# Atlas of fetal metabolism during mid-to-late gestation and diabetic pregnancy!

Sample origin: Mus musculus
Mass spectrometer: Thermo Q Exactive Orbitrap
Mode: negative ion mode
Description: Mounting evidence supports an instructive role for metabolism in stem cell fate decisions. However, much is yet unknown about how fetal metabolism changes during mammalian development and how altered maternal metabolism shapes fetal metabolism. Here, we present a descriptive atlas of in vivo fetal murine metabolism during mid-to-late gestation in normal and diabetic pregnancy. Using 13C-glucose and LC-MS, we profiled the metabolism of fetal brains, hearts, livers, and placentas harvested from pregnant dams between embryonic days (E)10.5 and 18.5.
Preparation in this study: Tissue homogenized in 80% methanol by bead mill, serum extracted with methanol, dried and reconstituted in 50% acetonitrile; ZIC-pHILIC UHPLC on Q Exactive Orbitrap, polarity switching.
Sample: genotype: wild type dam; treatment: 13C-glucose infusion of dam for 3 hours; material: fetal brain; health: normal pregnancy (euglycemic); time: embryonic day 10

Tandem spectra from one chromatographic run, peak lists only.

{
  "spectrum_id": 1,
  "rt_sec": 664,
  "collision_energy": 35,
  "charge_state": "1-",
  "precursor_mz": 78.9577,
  "ms2": [[62.9627, 1], [78.9576, 100]]
}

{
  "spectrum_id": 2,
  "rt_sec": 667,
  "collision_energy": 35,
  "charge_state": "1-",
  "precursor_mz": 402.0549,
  "ms2": [[78.9574, 51], [96.0077, 24], [96.9586, 49], [113.0344, 29], [127.0501, 35], [128.0339, 100], [146.0448, 83], [225.0501, 53], [243.0611, 26], [286.0681, 31]]
}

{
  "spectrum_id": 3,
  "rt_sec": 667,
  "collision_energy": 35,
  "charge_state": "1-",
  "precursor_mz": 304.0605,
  "ms2": [[74.0056, 21], [82.0284, 18], [96.0077, 22], [100.0026, 82], [113.0343, 29], [127.0499, 20], [128.0339, 100], [146.0446, 49], [169.0606, 74], [185.0381, 16]]
}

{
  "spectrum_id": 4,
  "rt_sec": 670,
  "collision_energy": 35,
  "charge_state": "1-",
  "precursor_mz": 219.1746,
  "ms2": [[78.9575, 1], [200.9022, 1], [219.1747, 100]]
}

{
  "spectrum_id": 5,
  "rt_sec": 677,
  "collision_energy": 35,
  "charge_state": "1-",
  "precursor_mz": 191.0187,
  "ms2": [[72.9917, 10], [85.0281, 37], [87.0074, 23], [111.0074, 100], [112.0107, 10], [117.0180, 16], [129.0179, 11], [154.9974, 14], [173.0079, 14], [191.0185, 9]]
}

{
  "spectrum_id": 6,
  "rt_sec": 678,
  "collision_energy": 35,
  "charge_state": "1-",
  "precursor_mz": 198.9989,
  "ms2": [[58.9925, 22], [68.9943, 25], [78.9577, 17], [128.9955, 100], [146.9861, 15], [176.9408, 8]]
}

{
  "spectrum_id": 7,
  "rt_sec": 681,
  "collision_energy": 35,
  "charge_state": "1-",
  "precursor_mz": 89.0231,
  "ms2": [[59.0125, 14], [71.0128, 7], [72.9919, 6], [74.9893, 100], [75.9607, 10]]
}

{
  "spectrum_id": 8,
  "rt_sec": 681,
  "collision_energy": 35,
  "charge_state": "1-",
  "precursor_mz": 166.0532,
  "ms2": [[60.9917, 1], [68.9944, 15], [79.9559, 35], [80.9637, 2], [94.9794, 2], [122.0315, 1], [122.9661, 4], [140.9769, 2], [166.0531, 100]]
}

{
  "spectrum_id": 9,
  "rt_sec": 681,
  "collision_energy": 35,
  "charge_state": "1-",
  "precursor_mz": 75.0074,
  "ms2": [[50.5779, 2], [54.6186, 2], [55.2075, 2], [62.4777, 2], [63.0466, 3], [66.1260, 3], [67.2429, 3], [72.9917, 5], [73.0280, 4], [75.0073, 100]]
}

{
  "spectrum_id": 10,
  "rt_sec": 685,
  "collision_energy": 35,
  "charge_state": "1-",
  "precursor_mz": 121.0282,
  "ms2": [[93.0332, 25], [94.9918, 50], [96.9064, 5], [121.0280, 100]]
}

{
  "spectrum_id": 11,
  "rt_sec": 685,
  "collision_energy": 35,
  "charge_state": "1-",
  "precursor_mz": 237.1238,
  "ms2": [[51.0128, 2], [78.9576, 14], [158.8918, 3], [159.8924, 6], [166.0536, 16], [188.1549, 2], [193.1345, 15], [200.8996, 5], [218.9091, 8], [237.1237, 100]]
}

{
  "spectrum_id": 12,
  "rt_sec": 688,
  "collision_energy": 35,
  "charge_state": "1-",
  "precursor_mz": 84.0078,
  "ms2": [[52.2190, 80], [58.7744, 89], [63.7004, 93], [63.9280, 100], [66.5515, 99]]
}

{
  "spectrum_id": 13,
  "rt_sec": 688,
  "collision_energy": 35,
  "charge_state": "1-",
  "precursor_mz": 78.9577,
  "ms2": [[60.9919, 1], [62.9628, 1], [69.8829, 1], [78.9576, 100]]
}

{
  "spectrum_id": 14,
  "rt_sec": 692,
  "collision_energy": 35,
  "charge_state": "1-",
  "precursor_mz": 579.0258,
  "ms2": [[78.9576, 86], [96.9682, 31], [111.0187, 66], [158.9241, 100], [254.9904, 21], [272.9568, 33], [305.0181, 15], [323.0268, 18], [384.9837, 22], [402.9944, 27]]
}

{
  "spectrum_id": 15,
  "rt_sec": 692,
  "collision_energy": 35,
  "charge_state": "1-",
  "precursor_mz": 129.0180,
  "ms2": [[58.9925, 48], [68.9944, 43], [85.0281, 100], [129.0171, 8]]
}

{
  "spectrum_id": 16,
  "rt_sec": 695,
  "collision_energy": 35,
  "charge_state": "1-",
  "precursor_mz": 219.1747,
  "ms2": [[78.9576, 1], [200.9010, 1], [219.1747, 100]]
}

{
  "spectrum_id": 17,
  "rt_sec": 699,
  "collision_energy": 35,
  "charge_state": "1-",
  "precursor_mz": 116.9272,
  "ms2": [[59.0124, 1], [60.9917, 13], [72.9682, 5], [73.0280, 8], [74.9925, 5], [99.9244, 18], [109.9923, 1], [116.9272, 100]]
}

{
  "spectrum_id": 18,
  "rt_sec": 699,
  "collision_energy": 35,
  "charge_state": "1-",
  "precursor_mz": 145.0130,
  "ms2": [[56.9944, 100], [60.9918, 12], [78.9575, 32], [83.0488, 19], [87.0071, 9], [100.9240, 9], [100.9843, 23], [101.0228, 32], [101.0593, 25], [102.0551, 9]]
}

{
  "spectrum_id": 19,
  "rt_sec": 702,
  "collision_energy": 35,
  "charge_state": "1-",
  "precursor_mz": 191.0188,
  "ms2": [[57.0333, 4], [85.0282, 33], [86.0316, 4], [87.0074, 65], [88.0108, 6], [111.0074, 100], [112.0107, 11], [117.0179, 5], [129.0179, 12], [191.0191, 6]]
}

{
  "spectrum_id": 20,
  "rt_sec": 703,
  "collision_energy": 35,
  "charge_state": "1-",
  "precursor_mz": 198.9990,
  "ms2": [[58.9925, 22], [68.9943, 23], [78.9576, 13], [128.9955, 100], [146.9863, 12], [154.9589, 2], [176.9412, 9], [180.9420, 2]]
}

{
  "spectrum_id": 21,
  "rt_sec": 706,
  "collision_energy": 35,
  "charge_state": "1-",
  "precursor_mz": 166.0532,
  "ms2": [[60.9916, 1], [68.9943, 14], [79.9559, 33], [80.9637, 3], [122.0232, 1], [122.0316, 1], [122.9662, 4], [140.9765, 2], [166.0530, 100]]
}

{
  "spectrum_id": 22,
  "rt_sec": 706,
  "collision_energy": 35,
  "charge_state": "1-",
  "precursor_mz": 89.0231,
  "ms2": [[59.0126, 2], [73.0100, 3], [89.0230, 100]]
}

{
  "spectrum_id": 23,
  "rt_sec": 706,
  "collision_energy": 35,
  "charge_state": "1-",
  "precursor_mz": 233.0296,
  "ms2": [[78.9575, 10], [83.0488, 12], [96.9682, 17], [99.0074, 21], [101.0229, 100], [127.0384, 13], [145.0131, 88], [210.9171, 20], [214.8812, 34], [214.9129, 60]]
}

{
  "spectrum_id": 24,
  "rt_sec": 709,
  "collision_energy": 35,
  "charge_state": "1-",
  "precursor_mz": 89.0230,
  "ms2": [[51.0132, 5], [59.0123, 19], [71.8829, 6], [72.9917, 8], [74.9893, 100], [75.9607, 15]]
}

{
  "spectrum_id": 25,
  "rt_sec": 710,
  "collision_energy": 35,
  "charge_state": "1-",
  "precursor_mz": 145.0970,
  "ms2": [[56.9944, 10], [60.9916, 1], [78.9575, 2], [83.0488, 1], [100.9244, 2], [100.9840, 2], [101.0228, 1], [101.0592, 2], [102.0547, 2], [145.0969, 100]]
}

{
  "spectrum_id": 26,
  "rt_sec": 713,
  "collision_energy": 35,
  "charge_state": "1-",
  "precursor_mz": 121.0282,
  "ms2": [[93.0331, 20], [94.9916, 56], [121.0282, 100]]
}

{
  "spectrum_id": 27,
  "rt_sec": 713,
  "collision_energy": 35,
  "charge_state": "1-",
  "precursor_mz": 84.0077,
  "ms2": [[51.9019, 82], [70.6111, 97], [79.3262, 100]]
}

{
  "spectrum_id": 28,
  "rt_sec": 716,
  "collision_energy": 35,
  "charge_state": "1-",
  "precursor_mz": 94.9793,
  "ms2": [[76.9686, 100], [94.9791, 62]]
}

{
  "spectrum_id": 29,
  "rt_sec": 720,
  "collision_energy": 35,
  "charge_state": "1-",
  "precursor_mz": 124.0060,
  "ms2": [[79.9558, 37], [99.1380, 18], [105.1419, 18], [124.0060, 100]]
}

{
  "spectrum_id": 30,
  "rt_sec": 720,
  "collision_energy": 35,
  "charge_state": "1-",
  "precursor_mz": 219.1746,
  "ms2": [[99.9702, 1], [145.0969, 1], [145.9758, 1], [215.0341, 2], [219.1747, 100]]
}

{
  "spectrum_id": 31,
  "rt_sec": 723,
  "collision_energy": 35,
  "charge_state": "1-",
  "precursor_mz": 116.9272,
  "ms2": [[60.9917, 3], [72.9683, 2], [73.0281, 3], [74.9922, 1], [99.9244, 16], [116.9271, 100]]
}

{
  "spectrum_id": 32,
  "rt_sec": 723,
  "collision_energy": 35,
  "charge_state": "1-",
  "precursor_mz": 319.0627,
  "ms2": [[145.0969, 100], [154.9462, 23], [172.9566, 19]]
}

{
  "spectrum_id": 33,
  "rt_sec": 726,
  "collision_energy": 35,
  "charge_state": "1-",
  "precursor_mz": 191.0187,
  "ms2": [[57.0332, 7], [71.0125, 6], [85.0282, 31], [87.0074, 87], [101.0229, 5], [111.0074, 100], [112.0109, 13], [129.0182, 11], [167.9646, 4], [191.0189, 6]]
}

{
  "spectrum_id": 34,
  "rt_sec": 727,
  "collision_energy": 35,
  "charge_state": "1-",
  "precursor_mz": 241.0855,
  "ms2": [[78.9575, 3], [109.0395, 3], [145.0500, 2], [145.0969, 100], [153.0292, 3], [225.0240, 3]]
}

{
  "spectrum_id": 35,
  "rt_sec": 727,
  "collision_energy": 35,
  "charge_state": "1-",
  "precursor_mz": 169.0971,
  "ms2": [[71.0126, 9], [140.0702, 4], [145.9464, 4], [169.0969, 100]]
}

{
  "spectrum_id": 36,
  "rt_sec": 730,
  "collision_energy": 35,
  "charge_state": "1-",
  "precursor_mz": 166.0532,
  "ms2": [[60.9917, 1], [68.9943, 15], [79.9559, 36], [80.9637, 3], [122.0232, 1], [122.0313, 1], [122.9663, 4], [140.9767, 2], [166.0531, 100]]
}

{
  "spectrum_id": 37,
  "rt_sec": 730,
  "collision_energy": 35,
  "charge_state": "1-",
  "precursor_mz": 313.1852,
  "ms2": [[145.0969, 100]]
}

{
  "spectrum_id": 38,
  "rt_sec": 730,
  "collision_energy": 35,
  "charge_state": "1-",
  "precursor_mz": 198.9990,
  "ms2": [[58.9925, 20], [68.9943, 24], [78.9576, 7], [128.9955, 100], [130.9915, 2], [146.9860, 13], [154.9589, 2], [180.9426, 2]]
}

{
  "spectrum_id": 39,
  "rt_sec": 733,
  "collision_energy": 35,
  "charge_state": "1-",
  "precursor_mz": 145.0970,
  "ms2": [[56.9944, 2], [99.0912, 1], [101.0595, 1], [102.0546, 1], [145.0968, 100]]
}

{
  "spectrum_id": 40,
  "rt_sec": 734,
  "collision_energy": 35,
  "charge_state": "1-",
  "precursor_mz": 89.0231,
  "ms2": [[59.0124, 4], [71.0124, 4], [73.0100, 4], [78.8860, 3], [89.0230, 100]]
}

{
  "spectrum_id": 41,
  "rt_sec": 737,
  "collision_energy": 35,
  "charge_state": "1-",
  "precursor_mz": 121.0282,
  "ms2": [[53.0576, 4], [93.0334, 20], [94.9918, 62], [121.0281, 100]]
}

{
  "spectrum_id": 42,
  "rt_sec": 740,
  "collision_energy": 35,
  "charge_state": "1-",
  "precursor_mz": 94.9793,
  "ms2": [[76.9686, 100], [94.9792, 72]]
}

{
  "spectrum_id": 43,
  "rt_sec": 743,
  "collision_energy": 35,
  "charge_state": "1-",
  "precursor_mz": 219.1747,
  "ms2": [[215.0347, 1], [219.1747, 100]]
}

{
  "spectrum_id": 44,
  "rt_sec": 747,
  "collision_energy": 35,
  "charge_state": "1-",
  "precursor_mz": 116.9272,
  "ms2": [[60.9917, 6], [72.9683, 2], [73.0281, 4], [74.9923, 1], [99.9243, 17], [99.9520, 1], [100.9247, 1], [116.9272, 100]]
}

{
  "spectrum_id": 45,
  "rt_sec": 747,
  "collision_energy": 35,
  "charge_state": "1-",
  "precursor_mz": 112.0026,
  "ms2": [[68.9944, 53], [84.0075, 9], [112.0027, 100]]
}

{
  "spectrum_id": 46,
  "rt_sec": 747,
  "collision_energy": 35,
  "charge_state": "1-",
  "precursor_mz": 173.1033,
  "ms2": [[131.0812, 100], [132.0850, 3], [154.9463, 18], [154.9585, 3], [155.9457, 2], [156.0765, 4], [173.1031, 5]]
}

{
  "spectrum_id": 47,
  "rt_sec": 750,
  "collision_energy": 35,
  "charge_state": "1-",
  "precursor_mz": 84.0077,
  "ms2": [[55.4484, 82], [64.9238, 100]]
}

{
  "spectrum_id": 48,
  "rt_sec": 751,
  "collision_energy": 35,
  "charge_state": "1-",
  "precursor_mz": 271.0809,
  "ms2": [[78.9576, 23], [96.9682, 100], [114.9327, 4], [131.0812, 2], [173.1030, 2], [253.0651, 3]]
}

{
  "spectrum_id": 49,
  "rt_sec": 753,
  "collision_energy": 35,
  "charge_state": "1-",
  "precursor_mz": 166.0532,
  "ms2": [[60.9916, 1], [68.9943, 14], [79.9559, 34], [79.9760, 1], [80.9637, 3], [122.0313, 1], [122.9661, 4], [140.9765, 2], [166.0531, 100]]
}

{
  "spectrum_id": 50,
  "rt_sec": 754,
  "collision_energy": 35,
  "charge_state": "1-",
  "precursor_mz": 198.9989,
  "ms2": [[58.9925, 21], [67.0287, 3], [68.9944, 29], [78.9575, 4], [128.9955, 100], [146.9863, 14], [154.9586, 3], [155.0085, 2], [176.9404, 5], [180.9426, 4]]
}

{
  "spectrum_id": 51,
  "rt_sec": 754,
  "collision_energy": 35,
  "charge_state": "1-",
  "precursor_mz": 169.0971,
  "ms2": [[52.0537, 5], [55.9206, 5], [71.0123, 9], [109.0649, 6], [125.0958, 12], [169.0969, 100]]
}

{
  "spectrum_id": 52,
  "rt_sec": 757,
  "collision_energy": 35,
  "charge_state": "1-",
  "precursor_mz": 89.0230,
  "ms2": [[59.0125, 3], [63.9221, 3], [73.0098, 4], [89.0230, 100]]
}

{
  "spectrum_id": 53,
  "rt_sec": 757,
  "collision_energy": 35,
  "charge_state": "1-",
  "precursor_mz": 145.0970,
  "ms2": [[56.9945, 35], [60.9916, 4], [74.0234, 4], [78.9576, 5], [83.0487, 11], [100.9248, 3], [100.9842, 6], [101.0593, 9], [102.0547, 10], [145.0969, 100]]
}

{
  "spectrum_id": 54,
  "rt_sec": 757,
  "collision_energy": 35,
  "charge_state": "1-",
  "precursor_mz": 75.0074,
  "ms2": [[72.9917, 3], [73.0280, 6], [75.0074, 100]]
}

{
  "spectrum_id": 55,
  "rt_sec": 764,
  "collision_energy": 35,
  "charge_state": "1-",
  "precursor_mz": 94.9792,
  "ms2": [[76.9686, 100], [94.9792, 77]]
}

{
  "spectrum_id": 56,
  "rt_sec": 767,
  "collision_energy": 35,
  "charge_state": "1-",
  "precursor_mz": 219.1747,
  "ms2": [[78.9579, 1], [219.1747, 100]]
}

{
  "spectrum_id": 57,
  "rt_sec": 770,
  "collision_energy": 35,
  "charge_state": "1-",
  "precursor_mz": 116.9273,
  "ms2": [[60.9917, 5], [72.9683, 2], [73.0281, 5], [74.9923, 2], [99.9244, 17], [100.9246, 1], [116.9272, 100]]
}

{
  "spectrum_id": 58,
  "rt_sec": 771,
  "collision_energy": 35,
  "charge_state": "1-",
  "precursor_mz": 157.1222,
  "ms2": [[74.9925, 13], [75.9932, 3], [78.9576, 9], [90.9480, 2], [90.9700, 100], [113.0595, 5], [120.9893, 2], [133.0167, 3], [157.1222, 66]]
}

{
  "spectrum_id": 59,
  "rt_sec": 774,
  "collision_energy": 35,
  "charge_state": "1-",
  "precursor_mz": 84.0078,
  "ms2": [[64.4840, 79], [66.0530, 82], [68.6271, 86], [80.5154, 100]]
}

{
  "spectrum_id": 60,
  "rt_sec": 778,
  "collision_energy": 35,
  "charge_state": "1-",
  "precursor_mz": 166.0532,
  "ms2": [[60.9916, 2], [68.9943, 16], [79.9559, 36], [80.9638, 3], [122.0317, 1], [122.9661, 6], [140.9767, 3], [166.0530, 100]]
}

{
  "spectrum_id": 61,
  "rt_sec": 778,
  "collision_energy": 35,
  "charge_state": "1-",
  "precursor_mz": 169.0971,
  "ms2": [[71.0126, 13], [152.1051, 10], [169.0974, 100]]
}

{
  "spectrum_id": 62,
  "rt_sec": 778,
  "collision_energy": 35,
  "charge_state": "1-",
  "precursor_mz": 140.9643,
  "ms2": [[74.9924, 100], [75.9932, 6], [140.9645, 3]]
}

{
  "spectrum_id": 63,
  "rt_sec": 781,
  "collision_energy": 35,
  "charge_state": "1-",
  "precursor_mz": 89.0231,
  "ms2": [[59.0125, 3], [60.9919, 2], [64.0251, 2], [71.0124, 6], [73.0101, 2], [89.0230, 100]]
}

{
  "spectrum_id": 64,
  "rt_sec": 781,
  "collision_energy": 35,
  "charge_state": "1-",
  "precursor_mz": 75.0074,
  "ms2": [[54.4455, 2], [57.1496, 2], [58.4041, 3], [61.2278, 2], [61.5777, 3], [65.5344, 3], [72.9916, 3], [73.0281, 4], [75.0073, 100]]
}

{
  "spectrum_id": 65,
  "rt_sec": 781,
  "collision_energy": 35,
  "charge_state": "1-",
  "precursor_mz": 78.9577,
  "ms2": [[78.9176, 2], [78.9371, 1], [78.9576, 100]]
}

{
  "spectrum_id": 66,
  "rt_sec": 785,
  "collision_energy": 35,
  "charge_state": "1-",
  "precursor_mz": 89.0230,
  "ms2": [[53.9102, 6], [59.0124, 22], [65.9876, 7], [72.9918, 12], [74.9894, 100], [75.9606, 11]]
}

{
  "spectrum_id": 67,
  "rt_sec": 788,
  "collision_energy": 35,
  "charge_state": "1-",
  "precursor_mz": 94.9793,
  "ms2": [[76.9686, 100], [94.9792, 75]]
}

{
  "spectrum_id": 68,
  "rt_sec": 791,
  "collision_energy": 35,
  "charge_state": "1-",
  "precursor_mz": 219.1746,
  "ms2": [[78.9574, 1], [219.1747, 100]]
}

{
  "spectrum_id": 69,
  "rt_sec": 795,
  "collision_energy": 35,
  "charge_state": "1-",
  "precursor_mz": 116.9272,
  "ms2": [[59.0124, 1], [60.9917, 10], [72.9683, 4], [73.0280, 5], [74.9923, 3], [99.0075, 1], [99.9244, 15], [116.9272, 100]]
}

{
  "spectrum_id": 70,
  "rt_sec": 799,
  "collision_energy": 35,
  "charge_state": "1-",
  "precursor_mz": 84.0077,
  "ms2": [[54.0713, 81], [59.0964, 96], [78.6236, 100]]
}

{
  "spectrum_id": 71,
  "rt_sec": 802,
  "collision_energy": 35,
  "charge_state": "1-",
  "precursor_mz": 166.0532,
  "ms2": [[60.9917, 2], [68.9943, 14], [79.9559, 40], [80.9637, 3], [122.0314, 1], [122.9661, 6], [140.9767, 3], [166.0530, 100]]
}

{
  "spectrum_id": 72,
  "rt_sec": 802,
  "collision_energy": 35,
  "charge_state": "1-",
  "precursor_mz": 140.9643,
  "ms2": [[74.9924, 100], [75.9931, 8], [117.0393, 2], [140.9639, 3]]
}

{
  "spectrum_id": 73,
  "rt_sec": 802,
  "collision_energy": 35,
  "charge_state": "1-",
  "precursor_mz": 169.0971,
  "ms2": [[78.9575, 6], [86.8914, 6], [125.0957, 16], [169.0971, 100]]
}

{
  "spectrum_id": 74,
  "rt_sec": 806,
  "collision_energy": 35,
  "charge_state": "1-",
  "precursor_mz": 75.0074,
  "ms2": [[57.9750, 3], [65.5354, 2], [75.0073, 100]]
}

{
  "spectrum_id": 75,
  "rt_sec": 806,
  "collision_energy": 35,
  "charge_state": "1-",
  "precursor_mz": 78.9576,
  "ms2": [[59.4601, 1], [74.6401, 1], [76.9406, 1], [78.9576, 100]]
}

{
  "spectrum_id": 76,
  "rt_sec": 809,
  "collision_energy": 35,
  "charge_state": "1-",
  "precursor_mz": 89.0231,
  "ms2": [[59.0124, 4], [70.9039, 2], [71.0122, 4], [73.0097, 3], [89.0230, 100]]
}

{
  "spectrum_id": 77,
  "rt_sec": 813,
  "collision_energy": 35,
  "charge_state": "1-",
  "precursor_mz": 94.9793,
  "ms2": [[76.9686, 100], [94.9792, 73]]
}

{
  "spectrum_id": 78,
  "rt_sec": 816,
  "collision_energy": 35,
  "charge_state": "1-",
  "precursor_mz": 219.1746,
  "ms2": [[219.0965, 1], [219.1746, 100], [219.2108, 1], [219.2171, 1], [219.2651, 1]]
}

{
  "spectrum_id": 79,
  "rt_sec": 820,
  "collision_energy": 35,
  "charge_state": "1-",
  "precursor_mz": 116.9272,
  "ms2": [[59.0126, 1], [60.9917, 10], [72.9684, 5], [73.0282, 6], [74.9926, 3], [90.9704, 1], [99.9244, 17], [116.9272, 100]]
}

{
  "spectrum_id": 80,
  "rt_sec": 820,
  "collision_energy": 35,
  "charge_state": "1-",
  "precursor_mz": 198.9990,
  "ms2": [[58.9925, 21], [68.9943, 27], [78.9576, 6], [128.9955, 100], [132.9829, 3], [146.9862, 14], [154.9583, 5], [172.9759, 3], [176.9405, 7], [180.9425, 3]]
}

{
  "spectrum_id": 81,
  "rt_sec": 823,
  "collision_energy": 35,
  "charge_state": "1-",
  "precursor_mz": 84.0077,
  "ms2": [[51.6725, 76], [62.1182, 87], [63.3767, 86], [65.8806, 93], [79.2533, 100]]
}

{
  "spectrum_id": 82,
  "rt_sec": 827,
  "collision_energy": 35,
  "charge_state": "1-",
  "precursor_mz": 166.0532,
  "ms2": [[60.9916, 1], [68.9943, 13], [79.9559, 38], [80.9637, 3], [122.0315, 2], [122.9662, 5], [140.9768, 3], [166.0531, 100]]
}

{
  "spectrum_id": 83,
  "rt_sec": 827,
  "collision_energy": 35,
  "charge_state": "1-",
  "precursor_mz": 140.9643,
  "ms2": [[74.9924, 100], [75.9934, 6], [140.9650, 4]]
}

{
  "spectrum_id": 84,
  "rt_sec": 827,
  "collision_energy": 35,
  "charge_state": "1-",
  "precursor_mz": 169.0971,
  "ms2": [[113.9192, 11], [125.0957, 13], [150.9374, 10], [169.0974, 100]]
}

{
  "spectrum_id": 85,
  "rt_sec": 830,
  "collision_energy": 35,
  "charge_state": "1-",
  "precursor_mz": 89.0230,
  "ms2": [[59.0125, 14], [74.9894, 100], [75.9609, 6], [89.0234, 7]]
}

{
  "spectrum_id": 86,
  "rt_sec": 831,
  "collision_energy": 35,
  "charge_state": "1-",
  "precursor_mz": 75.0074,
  "ms2": [[56.0471, 2], [57.6392, 3], [62.8062, 3], [63.3393, 3], [72.9533, 3], [72.9917, 5], [73.0283, 5], [75.0073, 100]]
}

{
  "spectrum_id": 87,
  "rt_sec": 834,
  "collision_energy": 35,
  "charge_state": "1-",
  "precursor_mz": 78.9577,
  "ms2": [[51.0662, 1], [78.9576, 100]]
}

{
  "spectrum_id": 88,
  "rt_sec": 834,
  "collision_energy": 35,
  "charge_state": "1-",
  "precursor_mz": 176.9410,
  "ms2": [[78.9578, 34], [158.9251, 4], [163.1872, 4], [176.9410, 100]]
}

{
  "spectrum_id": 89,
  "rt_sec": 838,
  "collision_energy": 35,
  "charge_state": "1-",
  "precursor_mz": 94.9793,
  "ms2": [[76.9686, 100], [94.9792, 71]]
}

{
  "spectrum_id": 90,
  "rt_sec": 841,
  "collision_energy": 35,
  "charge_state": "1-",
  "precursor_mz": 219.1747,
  "ms2": [[78.9577, 2], [219.1747, 100]]
}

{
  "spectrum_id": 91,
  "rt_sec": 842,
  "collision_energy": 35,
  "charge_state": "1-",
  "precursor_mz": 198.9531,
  "ms2": [[58.9925, 19], [68.9943, 28], [78.9576, 7], [128.9955, 100], [146.9863, 17], [154.9583, 6], [172.9761, 2], [176.9413, 7], [180.9558, 2], [198.9525, 9]]
}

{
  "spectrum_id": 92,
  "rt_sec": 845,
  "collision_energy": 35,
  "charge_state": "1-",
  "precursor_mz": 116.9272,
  "ms2": [[59.0124, 1], [60.9917, 16], [62.9466, 1], [72.9684, 7], [73.0280, 9], [74.9922, 4], [90.9701, 1], [99.9244, 16], [116.9271, 100]]
}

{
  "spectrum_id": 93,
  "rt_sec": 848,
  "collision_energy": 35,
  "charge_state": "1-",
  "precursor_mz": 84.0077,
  "ms2": [[55.7211, 64], [57.2931, 72], [64.4727, 73], [69.2857, 90], [69.7429, 78], [73.7954, 100]]
}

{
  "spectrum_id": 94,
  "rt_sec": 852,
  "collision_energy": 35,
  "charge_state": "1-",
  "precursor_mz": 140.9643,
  "ms2": [[74.9924, 100], [75.9932, 6]]
}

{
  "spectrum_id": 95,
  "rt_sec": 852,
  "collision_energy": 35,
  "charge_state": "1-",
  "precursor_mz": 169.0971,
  "ms2": [[78.9577, 15], [89.9093, 8], [95.9881, 8], [125.0960, 13], [169.0968, 100]]
}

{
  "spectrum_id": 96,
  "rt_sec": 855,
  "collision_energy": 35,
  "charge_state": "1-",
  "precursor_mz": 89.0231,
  "ms2": [[59.0124, 18], [74.9894, 100], [75.9606, 10], [89.0227, 8]]
}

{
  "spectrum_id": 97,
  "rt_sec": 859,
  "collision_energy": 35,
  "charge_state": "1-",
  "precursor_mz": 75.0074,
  "ms2": [[57.4651, 2], [72.9917, 6], [73.0281, 3], [75.0074, 100]]
}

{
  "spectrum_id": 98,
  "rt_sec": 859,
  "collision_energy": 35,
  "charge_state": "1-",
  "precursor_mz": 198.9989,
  "ms2": [[58.9925, 23], [68.9943, 30], [74.9923, 3], [78.9575, 5], [128.9955, 100], [146.9862, 15], [154.9583, 8], [172.9759, 3], [176.9398, 6], [180.9557, 3]]
}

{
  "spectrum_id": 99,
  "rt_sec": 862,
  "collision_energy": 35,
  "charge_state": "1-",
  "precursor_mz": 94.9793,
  "ms2": [[76.9686, 100], [94.9792, 70]]
}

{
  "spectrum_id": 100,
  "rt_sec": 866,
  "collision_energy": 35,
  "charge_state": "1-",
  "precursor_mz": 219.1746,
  "ms2": [[78.9575, 1], [219.1747, 100]]
}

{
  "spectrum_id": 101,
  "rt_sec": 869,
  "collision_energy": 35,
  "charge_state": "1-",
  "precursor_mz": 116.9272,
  "ms2": [[60.9917, 15], [72.9682, 6], [73.0282, 9], [74.9923, 4], [90.9697, 1], [99.0074, 1], [99.9244, 17], [116.9272, 100]]
}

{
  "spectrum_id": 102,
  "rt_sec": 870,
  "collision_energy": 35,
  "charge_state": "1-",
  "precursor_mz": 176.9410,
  "ms2": [[60.4109, 4], [73.6713, 4], [75.8297, 4], [78.8542, 4], [78.9576, 34], [91.2439, 4], [110.3980, 4], [136.9387, 7], [176.9409, 100]]
}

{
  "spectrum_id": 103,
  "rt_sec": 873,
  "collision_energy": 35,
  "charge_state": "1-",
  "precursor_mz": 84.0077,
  "ms2": [[67.9233, 68], [79.9048, 73], [82.0693, 77], [84.0083, 100]]
}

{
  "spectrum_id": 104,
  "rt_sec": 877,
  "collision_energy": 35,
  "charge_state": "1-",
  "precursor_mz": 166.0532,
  "ms2": [[56.9943, 1], [60.9917, 2], [68.9943, 14], [79.9559, 38], [80.9638, 3], [122.0312, 1], [122.9662, 6], [140.9765, 3], [166.0531, 100]]
}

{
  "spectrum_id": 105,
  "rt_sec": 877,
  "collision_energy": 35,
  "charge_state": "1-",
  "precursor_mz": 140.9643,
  "ms2": [[74.9924, 100], [75.9933, 6], [140.9640, 2]]
}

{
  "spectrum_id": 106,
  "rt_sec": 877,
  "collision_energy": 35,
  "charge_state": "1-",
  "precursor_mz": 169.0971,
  "ms2": [[71.0126, 9], [74.0234, 8], [78.9576, 8], [121.0702, 10], [125.0959, 15], [136.8845, 10], [142.1214, 8], [147.1609, 9], [150.9366, 15], [169.0967, 100]]
}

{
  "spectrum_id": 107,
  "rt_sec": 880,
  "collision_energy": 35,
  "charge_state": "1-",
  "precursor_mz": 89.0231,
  "ms2": [[51.4222, 5], [54.6064, 6], [55.7310, 5], [57.5864, 5], [59.0124, 17], [60.5944, 5], [74.2827, 6], [74.9894, 100], [75.9608, 12], [87.3681, 6]]
}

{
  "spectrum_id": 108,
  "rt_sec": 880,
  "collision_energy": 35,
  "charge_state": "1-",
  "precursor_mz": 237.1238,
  "ms2": [[61.9869, 4], [78.9576, 8], [97.9176, 2], [121.0841, 3], [134.1174, 3], [166.0535, 13], [183.1751, 3], [193.1340, 14], [218.9105, 7], [237.1238, 100]]
}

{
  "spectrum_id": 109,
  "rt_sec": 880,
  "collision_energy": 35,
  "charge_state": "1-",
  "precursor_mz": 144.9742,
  "ms2": [[56.9944, 100], [60.9917, 10], [68.9943, 4], [77.0120, 5], [78.9576, 6], [83.0488, 19], [100.9841, 21], [101.0595, 19], [124.1502, 5]]
}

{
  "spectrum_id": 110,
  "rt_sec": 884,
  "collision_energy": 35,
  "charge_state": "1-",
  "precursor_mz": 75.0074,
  "ms2": [[72.9918, 7], [73.0282, 5], [75.0073, 100]]
}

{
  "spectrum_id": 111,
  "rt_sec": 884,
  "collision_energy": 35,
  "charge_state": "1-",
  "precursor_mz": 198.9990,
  "ms2": [[58.9925, 21], [68.9943, 25], [74.9925, 2], [78.9577, 7], [128.9955, 100], [132.9826, 4], [146.9863, 12], [154.9587, 7], [172.9760, 3], [176.9399, 6]]
}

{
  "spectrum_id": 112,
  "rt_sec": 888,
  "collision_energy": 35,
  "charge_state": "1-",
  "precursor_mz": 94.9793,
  "ms2": [[76.9686, 100], [94.9792, 64]]
}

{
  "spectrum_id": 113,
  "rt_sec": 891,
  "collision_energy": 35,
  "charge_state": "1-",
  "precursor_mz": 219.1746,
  "ms2": [[78.9575, 1], [219.1746, 100]]
}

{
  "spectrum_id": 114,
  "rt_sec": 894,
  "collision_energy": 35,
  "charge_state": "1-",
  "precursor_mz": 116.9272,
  "ms2": [[59.0124, 2], [60.9917, 21], [65.8974, 1], [72.9684, 10], [73.0281, 13], [74.9924, 6], [90.9697, 1], [99.9242, 17], [116.9271, 100]]
}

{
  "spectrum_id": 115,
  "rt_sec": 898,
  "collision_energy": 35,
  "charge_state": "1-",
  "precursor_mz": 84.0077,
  "ms2": [[52.0951, 89], [54.7826, 100], [63.6112, 82]]
}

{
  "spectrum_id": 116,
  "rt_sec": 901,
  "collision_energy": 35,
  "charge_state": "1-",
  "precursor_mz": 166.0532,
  "ms2": [[60.9916, 2], [68.9944, 14], [79.9559, 36], [80.9637, 4], [122.0315, 1], [122.9662, 6], [140.9767, 4], [166.0531, 100]]
}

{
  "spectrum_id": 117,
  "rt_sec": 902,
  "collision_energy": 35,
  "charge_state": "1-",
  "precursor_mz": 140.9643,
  "ms2": [[74.9924, 100], [75.9930, 7], [140.9644, 2]]
}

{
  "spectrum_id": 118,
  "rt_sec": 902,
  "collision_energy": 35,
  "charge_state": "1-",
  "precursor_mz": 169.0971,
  "ms2": [[74.8894, 7], [91.9474, 7], [94.9914, 10], [99.9272, 8], [131.8939, 9], [154.8228, 8], [169.0972, 100]]
}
